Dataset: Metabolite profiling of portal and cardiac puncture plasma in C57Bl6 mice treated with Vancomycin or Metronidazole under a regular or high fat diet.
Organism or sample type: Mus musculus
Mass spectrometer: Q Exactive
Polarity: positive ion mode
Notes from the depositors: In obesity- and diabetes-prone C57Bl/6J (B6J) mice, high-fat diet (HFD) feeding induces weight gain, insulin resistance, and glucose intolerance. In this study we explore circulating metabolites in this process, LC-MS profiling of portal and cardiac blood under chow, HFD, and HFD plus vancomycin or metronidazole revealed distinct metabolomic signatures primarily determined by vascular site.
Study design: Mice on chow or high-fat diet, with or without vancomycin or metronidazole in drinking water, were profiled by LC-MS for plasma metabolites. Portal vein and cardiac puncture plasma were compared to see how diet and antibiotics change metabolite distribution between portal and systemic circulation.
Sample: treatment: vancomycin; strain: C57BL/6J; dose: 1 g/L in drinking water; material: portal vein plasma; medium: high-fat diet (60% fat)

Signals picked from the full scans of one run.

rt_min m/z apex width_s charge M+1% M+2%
1.78 313.139 6.4e5 3 - - -
1.78 83.084 6.3e5 3 - - -
1.78 181.121 4.5e5 3 - - -
1.78 336.199 3.5e5 3 - - -
1.78 83.060 2.5e5 9 - - -
1.79 155.106 1.6e6 14 - - -
1.79 329.193 1.5e6 6 - - -
1.79 419.224 1.4e6 3 1 22 -
1.79 399.247 1.2e6 3 1 23 -
1.79 97.101 1.0e6 3 - - -
1.79 143.106 7.7e5 4 - - -
1.79 476.282 7.2e5 3 - - -
1.79 83.085 7.0e5 2 - - -
1.79 268.152 6.6e5 4 - - -
1.79 221.116 6.5e5 3 - - -
1.79 473.271 6.0e5 2 - - -
1.79 520.506 5.6e5 2 - - -
1.79 298.199 4.0e5 3 - - -
1.79 210.147 3.8e5 3 - - -
1.79 508.205 3.5e5 4 - - -
1.79 219.100 3.0e5 2 - - -
1.79 376.193 1.6e6 3 1 17 -
1.79 538.516 1.5e6 3 1 33 -
1.79 455.222 1.3e6 3 1 25 -
1.79 287.147 1.1e6 4 - - -
1.79 237.110 1.1e6 4 - - -
1.79 375.152 1.0e6 4 - - -
1.79 423.196 9.5e5 5 - - -
1.79 378.245 9.5e5 4 - - -
1.79 109.101 8.7e5 4 - - -
1.79 406.313 8.3e5 4 - - -
1.79 409.180 7.4e5 5 - - -
1.79 323.180 7.2e5 3 - - -
1.79 281.172 6.0e5 7 - - -
1.79 207.137 5.5e5 6 - - -
1.79 330.188 5.1e5 4 - - -
1.79 226.106 4.9e5 3 - - -
1.79 350.178 4.7e5 3 - - -
1.79 508.308 4.6e5 2 - - -
1.79 365.190 4.5e5 4 - - -
1.79 333.151 4.2e5 2 - - -
1.79 370.105 3.5e5 3 - - -
1.79 625.259 3.4e5 2 - - -
1.79 513.263 3.1e5 1 - - -
1.79 207.100 2.8e5 3 - - -
1.79 140.999 1.8e5 2 - - -
1.80 254.137 1.1e6 3 - - -
1.80 107.085 8.1e5 3 - - -
1.80 359.240 4.9e5 3 - - -
1.80 316.173 4.1e5 6 - - -
1.80 351.175 3.3e5 3 - - -
1.80 355.145 3.1e5 2 - - -
1.80 311.219 2.9e5 3 - - -
1.80 272.147 2.5e5 3 - - -
1.80 303.205 2.1e5 2 - - -
1.80 256.153 2.0e6 5 - - -
1.80 269.127 1.3e6 5 - - -
1.80 441.206 1.2e6 2 1 34 -
1.80 453.164 6.7e5 1 - - -
1.80 295.115 6.7e5 3 - - -
1.80 314.202 4.5e5 1 - - -
1.80 395.164 4.4e5 2 - - -
1.81 278.194 2.0e6 3 - - -
1.81 225.147 1.5e6 6 - - -
1.81 299.183 1.5e6 8 - - -
1.81 384.241 7.8e5 2 - - -
1.81 322.183 5.4e5 2 - - -
1.81 133.064 4.1e5 3 - - -
1.81 290.157 3.4e5 2 - - -
1.81 308.292 3.4e5 2 - - -
1.81 289.190 3.0e5 2 - - -
1.81 157.085 2.2e6 4 - - -
1.81 223.131 1.6e6 7 1 19 -
1.81 437.190 1.4e6 3 1 34 -
1.81 260.184 1.3e6 4 1 26 -
1.81 267.157 8.8e5 9 - - -
1.81 427.191 7.1e5 3 - - -
1.81 397.198 6.4e5 3 - - -
1.81 279.157 3.5e5 6 - - -
1.81 433.261 2.9e5 2 - - -
1.81 302.194 2.7e5 10 - - -
1.81 314.193 2.3e5 3 - - -
1.82 347.240 2.8e6 3 1 17 -
1.82 135.080 2.4e6 7 1 15 -
1.82 245.173 1.9e6 3 - - -
1.82 460.266 1.7e6 3 - - -
1.82 283.150 1.3e6 3 - - -
1.82 136.021 1.3e6 3 - - -
1.82 227.163 1.1e6 5 - - -
1.82 309.165 9.7e5 3 - - -
1.82 270.168 8.8e5 7 - - -
1.82 175.095 8.5e5 2 - - -
1.82 362.178 5.7e5 4 - - -
1.82 369.222 5.1e5 3 - - -
1.82 151.074 1.6e6 1 - - -
1.82 198.184 8.6e5 6 - - -
1.82 79.021 5.1e5 2 - - -
1.82 202.143 4.9e5 3 - - -
1.82 413.175 3.7e5 3 - - -
1.82 262.199 3.3e5 2 - - -
1.82 284.293 3.0e5 3 - - -
1.82 529.334 2.9e5 2 - - -
1.82 244.189 2.3e6 3 - - -
1.82 141.090 2.0e6 1 - - -
1.82 211.132 1.5e6 8 - - -
1.82 286.163 1.4e6 4 - - -
1.82 405.208 9.9e5 5 - - -
1.82 285.092 7.3e5 3 - - -
1.82 193.121 5.9e5 8 - - -
1.82 240.121 3.9e5 4 - - -
1.82 285.121 3.9e5 2 - - -
1.83 378.282 2.2e6 3 - - -
1.83 293.133 9.4e5 3 - - -
1.83 351.254 7.3e5 3 - - -
1.83 374.186 4.2e5 5 - - -
1.83 223.095 3.2e5 2 - - -
1.83 209.176 3.2e5 2 - - -
1.83 78.802 2.9e5 3 - - -
1.83 208.168 7.8e5 1 - - -
1.83 143.069 6.1e5 2 - - -
1.83 265.142 5.4e5 1 - - -
1.83 383.324 5.1e5 2 - - -
1.83 73.264 4.5e5 1 - - -
1.83 556.526 3.7e5 3 - - -
1.83 547.344 3.0e5 1 - - -
1.83 522.220 2.8e5 2 - - -
1.84 313.198 2.1e6 6 - - -
1.84 387.190 1.7e6 3 1 25 -
1.84 81.069 9.4e5 2 - - -
1.84 611.244 8.6e5 5 - - -
1.84 311.123 8.4e5 3 - - -
1.84 346.256 6.6e5 3 - - -
1.84 361.219 6.2e5 4 - - -
1.84 245.192 6.1e5 3 - - -
1.84 371.180 5.2e5 2 - - -
1.84 114.091 3.1e5 5 - - -
1.84 111.080 3.0e5 4 - - -
1.84 231.157 1.9e6 4 1 16 -
1.84 373.183 1.8e6 4 - - -
1.84 408.220 1.7e6 3 1 28 -
1.84 359.167 1.1e6 3 - - -
1.84 331.209 8.1e5 4 - - -
1.84 248.184 7.5e5 4 - - -
1.84 209.152 6.7e5 4 - - -
1.84 480.277 6.0e5 3 - - -
1.84 445.240 5.4e5 6 - - -
1.84 432.258 4.9e5 2 - - -
1.84 379.285 4.5e5 3 - - -
1.84 377.178 3.1e5 3 - - -
1.85 404.204 2.8e6 3 - - -
1.85 274.165 6.2e5 6 - - -
1.85 234.132 4.7e5 3 - - -
1.85 282.168 4.5e5 6 - - -
1.85 249.158 3.9e5 2 - - -
1.85 480.209 3.2e5 3 - - -
1.86 242.137 2.4e6 4 - - -
1.86 197.116 2.2e6 7 - - -
1.86 283.188 2.1e6 7 1 15 -
1.86 394.204 1.0e6 3 - - -
1.86 378.355 6.2e5 2 - - -
1.86 317.193 6.2e5 5 - - -
1.86 257.162 5.7e5 1 - - -
1.86 157.121 5.1e5 2 - - -
1.86 399.159 3.5e5 2 - - -
1.86 657.250 3.4e5 2 - - -
1.86 282.028 3.1e5 4 - - -
1.86 153.090 2.9e6 7 1 12 -
1.86 336.235 2.5e6 2 1 20 -
1.86 478.194 2.2e6 3 1 32 -
1.86 341.191 1.6e6 3 - - -
1.86 228.122 7.0e5 6 - - -
1.86 310.059 6.3e5 4 - - -
1.86 192.137 5.9e5 2 - - -
1.86 380.189 5.4e5 3 - - -
1.86 429.282 4.6e5 2 - - -
1.86 420.220 3.7e5 4 - - -
1.86 494.189 3.1e5 5 - - -
1.86 137.059 2.6e6 1 1 10 -
1.86 250.163 1.0e6 2 - - -
1.86 127.075 7.9e5 2 - - -
1.86 111.043 6.6e5 3 - - -
1.86 151.111 6.4e5 3 - - -
1.86 167.106 6.3e5 7 - - -
1.86 133.100 5.2e5 3 - - -
1.86 91.054 1.8e5 4 - - -
1.87 239.126 1.9e6 7 - - -
1.87 190.106 1.1e6 3 - - -
1.87 179.106 8.1e5 3 - - -
1.87 129.054 6.0e5 3 - - -
1.87 345.151 5.9e5 2 - - -
1.87 364.267 5.5e5 3 - - -
1.87 147.064 4.9e5 2 - - -
1.87 401.334 4.1e5 2 - - -
1.87 447.292 3.5e5 3 - - -
1.87 639.683 3.0e5 7 - - -
1.87 221.077 2.8e5 2 - - -
1.87 304.209 2.7e6 2 1 16 -
1.87 183.101 1.8e6 8 - - -
1.87 279.017 1.3e6 3 - - -
1.87 364.339 1.2e6 2 1 30 -
1.87 332.241 7.8e5 2 - - -
1.87 214.106 7.3e5 3 - - -
1.87 399.319 6.7e5 3 - - -
1.87 501.303 6.3e5 3 - - -
1.87 255.120 6.3e5 4 - - -
1.87 442.203 4.8e5 1 - - -
1.87 387.235 4.5e5 2 - - -
1.87 70.010 3.3e5 2 - - -
1.87 452.246 3.0e5 2 - - -
1.87 207.100 2.8e5 2 - - -
1.87 300.186 2.5e5 10 - - -
1.88 141.054 2.9e6 2 1 10 -
1.88 248.147 2.8e6 4 1 13 -
1.88 113.059 2.5e6 4 - - -
1.88 354.334 1.3e6 3 1 27 -
1.88 137.095 1.2e6 9 1 10 -
1.88 325.115 1.1e6 5 - - -
1.88 163.074 9.0e5 3 - - -
1.88 165.090 8.7e5 2 - - -
1.88 358.145 8.7e5 3 - - -
1.88 181.085 8.3e5 5 - - -
1.88 212.091 6.4e5 2 - - -
1.88 356.130 5.0e5 3 - - -
1.88 347.313 4.8e5 1 - - -
1.88 205.121 3.8e5 2 - - -
1.88 400.156 3.5e5 4 - - -
1.88 95.049 3.5e5 3 - - -
1.88 71.794 3.5e5 2 - - -
1.88 174.112 3.3e5 3 - - -
1.88 93.069 3.0e5 3 - - -
1.88 292.201 2.9e5 3 - - -
1.88 323.083 2.7e5 2 - - -
1.88 282.277 2.6e5 2 - - -
1.88 244.153 2.7e6 5 1 15 -
1.88 256.116 8.2e5 2 - - -
1.88 191.163 6.1e5 3 - - -
1.88 109.064 5.1e5 4 - - -
1.88 373.219 4.1e5 3 - - -
1.88 415.266 3.9e5 3 - - -
1.88 272.147 3.4e5 2 - - -
1.88 483.292 3.1e5 2 - - -
1.88 331.172 2.8e5 3 - - -
1.89 285.167 2.6e6 4 - - -
1.89 350.324 8.6e5 2 - - -
1.89 333.297 5.6e5 2 - - -
1.89 224.090 4.3e5 3 - - -
1.89 145.049 3.8e5 2 - - -
1.89 107.048 3.4e5 2 - - -
1.89 203.103 3.0e5 2 - - -
1.89 167.069 2.2e6 3 - - -
1.89 352.318 1.6e6 2 1 22 -
1.89 149.059 1.6e6 3 - - -
1.89 361.173 1.1e6 3 - - -
1.89 121.064 1.1e6 3 - - -
1.89 249.204 9.9e5 2 - - -
1.89 219.121 9.2e5 4 - - -
1.89 261.204 8.2e5 3 - - -
1.89 258.205 8.0e5 3 - - -
1.89 226.106 7.1e5 4 - - -
1.89 441.245 7.1e5 3 - - -
1.89 459.256 6.2e5 3 - - -
1.89 71.085 5.9e5 2 - - -
1.89 251.162 5.8e5 3 - - -
1.89 100.075 4.6e5 3 - - -
1.89 83.060 3.2e5 1 - - -
1.90 95.085 2.7e6 1 - - -
1.90 158.153 1.2e6 2 - - -
1.90 319.282 9.4e5 2 - - -
1.90 393.163 5.1e5 2 - - -
1.90 440.309 4.3e5 2 - - -
1.90 74.096 4.2e5 3 - - -
1.90 417.208 4.0e5 2 - - -
1.90 85.028 3.9e5 3 - - -
1.90 188.091 3.2e5 1 - - -
1.90 492.210 3.0e5 1 - - -
1.90 283.092 2.6e5 2 - - -
1.90 336.308 1.7e6 2 - - -
1.90 118.064 1.4e6 7 1 12 -
1.90 160.068 5.5e5 2 - - -
1.90 286.171 5.5e5 2 - - -
1.90 647.153 4.8e5 2 - - -
1.90 536.340 3.2e5 1 - - -
1.90 197.080 3.1e5 5 - - -
1.90 319.173 3.0e5 2 - - -
1.90 345.224 3.0e5 2 - - -
1.90 359.157 1.8e5 1 - - -
1.90 232.153 1.9e6 2 - - -
1.90 209.077 1.8e6 2 - - -
1.90 81.069 1.6e6 1 - - -
1.90 258.168 1.5e6 3 - - -
1.90 313.160 1.3e6 2 - - -
1.90 237.147 1.1e6 2 - - -
1.90 125.059 9.5e5 2 - - -
1.90 79.054 8.4e5 3 - - -
1.90 401.250 7.2e5 2 - - -
1.90 359.204 7.2e5 2 - - -
1.90 427.229 5.3e5 1 - - -
1.90 431.225 5.3e5 2 - - -
1.90 433.276 4.4e5 2 - - -
1.90 157.121 4.3e5 1 - - -
1.90 101.023 4.2e5 2 - - -
1.90 297.204 3.5e5 2 - - -
1.90 270.205 1.9e5 3 - - -
1.91 105.069 2.5e6 2 - - -
1.91 133.064 1.0e6 2 - - -
1.91 211.095 7.4e5 4 - - -
1.91 149.095 7.3e5 2 - - -
1.91 97.064 6.0e5 2 - - -
1.91 233.173 6.0e5 2 - - -
1.91 210.111 4.9e5 3 - - -
1.91 238.151 4.0e5 1 - - -
1.91 413.214 3.3e5 2 - - -
1.91 345.188 3.3e5 2 - - -
1.91 255.111 2.5e6 2 - - -
1.91 414.171 1.9e6 2 1 27 -
1.91 336.323 1.5e6 2 1 29 -
1.91 432.182 1.3e6 2 1 25 -
1.91 394.350 1.1e6 2 - - -
1.91 247.189 1.0e6 2 - - -
1.91 422.381 7.7e5 2 - - -
1.91 408.365 7.4e5 2 - - -
1.91 329.193 5.3e5 2 - - -
1.91 306.189 4.7e5 3 - - -
1.91 156.073 4.6e5 2 - - -
1.91 174.083 4.5e5 2 - - -
1.91 166.085 4.5e5 3 - - -
1.91 131.085 1.8e5 3 - - -
1.92 294.189 1.6e6 2 - - -
1.92 256.225 1.2e6 2 - - -
1.92 257.137 1.2e6 4 - - -
1.92 559.170 9.3e5 2 1 14 -
1.92 303.178 7.8e5 3 - - -
1.92 191.106 6.3e5 5 - - -
1.92 466.407 3.8e5 2 - - -
1.92 363.308 3.6e5 2 - - -
1.92 344.130 3.2e5 2 - - -
1.92 289.162 2.1e6 2 1 19 -
1.92 234.132 2.0e6 2 1 14 -
1.92 755.553 1.9e6 2 1 49 19
1.92 380.334 1.4e6 2 - - -
1.92 139.075 1.3e6 7 - - -
1.92 209.116 1.2e6 9 - - -
1.92 700.565 1.2e6 2 1 41 -
1.92 280.173 1.2e6 2 - - -
1.92 386.140 1.1e6 3 1 23 -
1.92 193.158 8.4e5 2 - - -
1.92 708.445 8.1e5 2 1 39 -
1.92 76.384 7.4e5 3 - - -
1.92 452.392 5.4e5 2 - - -
1.92 344.093 5.1e5 2 - - -
1.92 784.658 5.0e5 2 - - -
1.92 359.121 4.3e5 3 - - -
1.92 229.178 4.2e5 2 - - -
1.92 346.146 3.8e5 3 - - -
1.92 345.142 3.8e5 2 - - -
1.92 299.145 3.6e5 3 - - -
1.92 254.210 3.4e5 2 - - -
1.92 159.919 3.1e5 3 - - -
1.92 496.418 3.0e5 2 - - -
1.92 159.080 2.8e5 2 - - -
1.92 377.323 2.8e5 2 - - -
1.93 301.116 2.7e6 2 1 18 -
1.93 226.179 2.5e6 2 - - -
1.93 402.085 1.9e6 2 1 13 -
1.93 333.142 1.9e6 3 1 23 -
1.93 203.090 1.1e6 6 - - -
1.93 263.147 9.8e5 3 - - -
1.93 205.106 7.5e5 2 - - -
1.93 462.264 6.7e5 2 - - -
1.93 424.360 6.5e5 2 - - -
1.93 669.455 6.4e5 2 - - -
1.93 511.346 5.1e5 2 - - -
1.93 209.152 4.7e5 2 - - -
1.93 175.147 4.7e5 2 - - -
1.93 167.046 4.1e5 2 - - -
1.93 198.075 3.9e5 3 - - -
1.93 215.163 3.8e5 3 - - -
1.93 468.387 3.7e5 2 - - -
1.93 358.109 3.7e5 2 - - -
1.93 370.059 3.7e5 2 - - -
1.93 716.560 3.6e5 1 - - -
1.93 756.626 3.4e5 1 - - -
1.93 734.571 3.4e5 1 - - -
1.93 353.230 3.4e5 1 - - -
1.93 201.147 3.4e5 2 - - -
1.93 197.152 3.1e5 2 - - -
1.93 685.124 2.7e5 3 - - -
1.93 540.231 2.0e5 2 - - -
1.93 76.272 2.3e6 3 - - -
1.93 181.025 1.9e6 4 - - -
1.93 220.117 1.7e6 4 - - -
1.93 668.453 1.6e6 2 1 31 -
1.93 211.168 1.0e6 2 - - -
1.93 738.527 8.8e5 2 - - -
1.93 438.376 7.3e5 2 - - -
1.93 302.230 6.8e5 2 - - -
1.93 287.194 6.6e5 3 - - -
1.93 216.195 4.1e5 2 - - -
1.93 391.281 4.0e5 3 - - -
1.93 200.163 3.9e5 2 - - -
